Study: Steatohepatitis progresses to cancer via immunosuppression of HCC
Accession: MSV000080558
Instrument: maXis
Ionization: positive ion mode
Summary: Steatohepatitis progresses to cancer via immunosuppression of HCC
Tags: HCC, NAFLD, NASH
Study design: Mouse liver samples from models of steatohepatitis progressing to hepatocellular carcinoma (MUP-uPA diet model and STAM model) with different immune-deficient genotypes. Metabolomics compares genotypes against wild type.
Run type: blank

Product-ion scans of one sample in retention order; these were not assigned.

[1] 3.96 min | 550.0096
Abundant:
526.995
Less abundant:
131.002 321.929 527.499 527.991 528.987 538.501
Low abundance:
91.050 133.975 154.979 176.037 204.955 231.011 238.920 250.979 252.221 264.904 303.841 315.009 334.086 349.091 364.861 391.207 406.990 416.024 435.458 460.058 476.979 490.115 491.831 523.195 525.981 526.508 527.142 530.086 531.015

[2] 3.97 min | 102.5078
Abundant:
79.017 88.021
Less abundant:
97.029

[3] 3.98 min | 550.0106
Abundant:
526.503 526.993
Less abundant:
228.932 400.117 404.956 525.073 527.483 539.000
Low abundance:
103.053 106.122 131.005 133.971 200.034 247.933 249.902 294.888 308.023 322.216 375.942 382.895 410.185 426.137 465.035 473.076 491.357 493.139 494.007 497.873 510.047 510.972 511.985 525.009 531.997 537.502 538.496 546.797

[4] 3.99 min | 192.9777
Abundant:
107.957 135.044 150.953 151.949 169.964
Less abundant:
99.986 106.960 130.959 132.971 133.067 133.955 151.842 152.931 159.047 164.988 168.919 168.944 169.942 171.961 172.054 175.978 180.062 190.063 192.980

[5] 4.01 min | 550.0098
Abundant:
115.958 526.993
Less abundant:
539.010
Low abundance:
123.955 124.118 137.056 144.061 166.940 184.949 188.019 191.020 202.962 247.935 269.074 290.887 297.232 336.161 341.834 411.142 421.998 429.807 430.822 462.018 464.501 470.067 484.468 496.977 509.149 523.701 526.514 526.864 527.496 531.491 533.363 538.265 538.496

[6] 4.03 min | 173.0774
Abundant:
150.014 173.078
Less abundant:
131.928 132.004 139.018 144.003 149.943 151.016 155.977
Low abundance:
98.892 111.981 117.066 128.987 131.033 132.954 136.929 137.967 143.973 148.942 148.977 150.970 151.935 158.068 158.974 161.093 167.953

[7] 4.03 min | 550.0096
Abundant:
526.993
Less abundant:
115.959 133.969 353.949 516.932 525.993 526.499 527.502
Low abundance:
89.058 99.981 129.070 130.994 168.935 210.916 222.022 229.926 247.913 274.942 333.979 368.241 401.780 409.011 430.263 445.393 452.940 468.439 470.014 472.943 473.068 489.381 490.237 494.907 527.084 531.474 536.973 542.996

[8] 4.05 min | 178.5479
Abundant:
84.958 91.052 119.050 132.015 141.957 149.083 152.021 155.972 176.937
Less abundant:
113.963 116.947 119.931 150.008 163.035

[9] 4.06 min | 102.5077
Abundant:
79.017 88.021
Less abundant:
97.028
Low abundance:
78.996 89.024 90.999 91.027 92.954 99.004 100.029

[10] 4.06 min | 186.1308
Abundant:
163.115 186.130
Less abundant:
75.023 142.048 143.920 145.038 145.104 159.009 164.026 164.119 169.105 171.135 171.916 179.983 181.124
Low abundance:
98.974 99.061 114.968 117.979 127.096 129.069 134.979 139.110 143.083 143.998 145.919 149.011 157.993 158.927 161.965 163.002 163.064 166.001 176.027 177.013 182.124

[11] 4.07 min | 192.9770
Abundant:
135.045 151.950 169.961
Less abundant:
107.959 109.958 128.935 131.085 136.007 143.087 149.009 150.953 152.948 156.018 168.946 192.977
Low abundance:
108.959 109.098 117.091 131.003 131.961 132.889 152.973 161.098 170.950 175.996

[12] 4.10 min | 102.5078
Abundant:
88.021
Less abundant:
79.017 97.026
Low abundance:
81.991 87.998 89.027 91.001 91.023 100.029

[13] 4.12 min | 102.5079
Abundant:
88.021
Less abundant:
79.017 97.027
Low abundance:
81.988 82.036 84.021 88.059 89.013 90.999 100.023 100.939

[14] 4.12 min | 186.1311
Abundant:
163.112
Less abundant:
127.094 181.127 186.134
Low abundance:
93.036 94.036 98.972 107.952 113.966 116.963 118.981 121.030 130.018 140.004 141.959 143.918 145.100 150.066 153.028 154.935 156.995 157.993 158.014 161.976 162.035 162.991 163.002 163.965 164.035 164.075 164.122 168.965 170.059 170.081 179.994 181.028

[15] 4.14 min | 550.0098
Abundant:
526.996
Less abundant:
133.969 526.498 527.492 531.510 538.505
Low abundance:
84.958 141.095 151.980 187.105 188.038 195.996 197.010 206.086 208.972 232.886 243.131 245.926 248.914 254.950 317.947 341.060 342.911 356.012 363.988 378.938 399.118 441.507 482.969 503.109 527.436 527.997 539.001 539.481 547.024 547.521

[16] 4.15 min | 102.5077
Abundant:
88.021 97.029
Less abundant:
79.015 90.998
Low abundance:
74.990 100.003

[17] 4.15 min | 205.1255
Abundant:
205.124
Less abundant:
121.968 127.096 158.968 162.966 163.964 181.980
Low abundance:
103.020 116.964 122.939 135.117 140.969 146.982 159.969 162.924 164.070 164.968 165.970 180.965 181.032 182.980 187.115 188.116

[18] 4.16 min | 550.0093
Abundant:
526.994
Less abundant:
133.969 526.499 527.496 538.501
Low abundance:
115.956 151.005 151.982 162.996 166.943 193.982 195.049 216.912 245.974 246.987 268.931 277.945 300.916 341.946 356.976 369.974 370.952 372.982 375.210 384.921 415.423 443.275 448.866 463.471 484.454 495.357 506.049 506.991 517.987 522.136 547.274

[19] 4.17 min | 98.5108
Abundant:
87.003 96.008
Low abundance:
77.994 81.956 82.995 87.067 95.009

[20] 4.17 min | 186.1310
Abundant:
163.114
Less abundant:
145.100 164.030 181.124 186.132
Low abundance:
75.023 84.960 113.961 117.933 117.978 119.975 121.033 121.956 127.091 132.052 135.078 138.962 143.917 143.955 143.998 144.995 146.975 161.099 162.003 162.990 163.003 163.197 164.061 164.121 166.979 170.976 175.997 176.025 181.005 181.946 184.079

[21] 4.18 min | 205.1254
Abundant:
205.126
Less abundant:
119.977 163.967 181.981 187.109
Low abundance:
75.024 84.957 106.072 120.062 121.968 123.961 127.095 131.001 131.961 140.952 143.996 148.960 158.961 163.114 164.955 165.115 172.889 173.016 176.023 177.003 177.977 180.977 181.046 182.986 183.979 185.079 187.052 194.035

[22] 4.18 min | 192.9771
Abundant:
107.960 151.951 169.961
Less abundant:
79.020 84.960 102.937 113.026 116.956 135.041 140.998 150.972 152.947 168.944 169.004 170.964 171.962 174.062
Low abundance:
82.942 120.078 131.972 153.941 153.980 157.044 162.972 164.979 166.039 167.945 169.031 169.929 180.971 185.026 191.024

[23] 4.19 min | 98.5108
Abundant:
87.003 96.008
Low abundance:
77.998 78.996 86.001 86.117 92.896 95.011

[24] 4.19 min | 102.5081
Abundant:
79.016 88.022 97.027
Less abundant:
91.001
Low abundance:
75.026 84.960 91.024 93.002

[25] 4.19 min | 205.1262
Abundant:
163.971 205.126
Less abundant:
146.108 181.982 183.975 187.113 188.024
Low abundance:
109.064 113.031 113.959 119.919 121.963 123.024 150.945 158.971 159.011 159.993 162.929 163.113 164.969 165.000 171.797 173.035 180.976 181.123 181.952 186.991 188.979 189.096 191.041

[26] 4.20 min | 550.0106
Abundant:
526.994
Less abundant:
526.505 527.498 538.510
Low abundance:
115.959 134.971 272.016 337.204 343.930 347.850 411.935 422.939 431.225 464.477 465.010 470.991 478.689 478.876 504.999 517.748 524.085 525.978 526.014 526.930 528.007 528.183 528.495 530.013 530.939 531.500 532.004 533.314 537.994 540.011 540.511 543.885

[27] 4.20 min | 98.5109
Abundant:
87.003 96.008
Less abundant:
77.996
Low abundance:
77.950 79.016 86.004 88.023 97.009

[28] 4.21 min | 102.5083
Abundant:
88.022
Less abundant:
79.016 97.027
Low abundance:
85.100 100.034

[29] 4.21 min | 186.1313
Abundant:
163.114 186.132
Less abundant:
177.022 181.125
Low abundance:
75.022 84.957 98.969 103.019 105.992 117.982 129.968 134.974 138.017 139.079 140.995 141.009 143.959 145.104 158.017 161.927 161.970 161.997 162.035 163.019 163.051 163.087 163.940 164.027 164.112 167.966 179.976 181.099 181.955 182.129

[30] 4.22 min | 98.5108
Abundant:
87.003
Less abundant:
96.007
Low abundance:
77.998 86.006 88.003 97.009
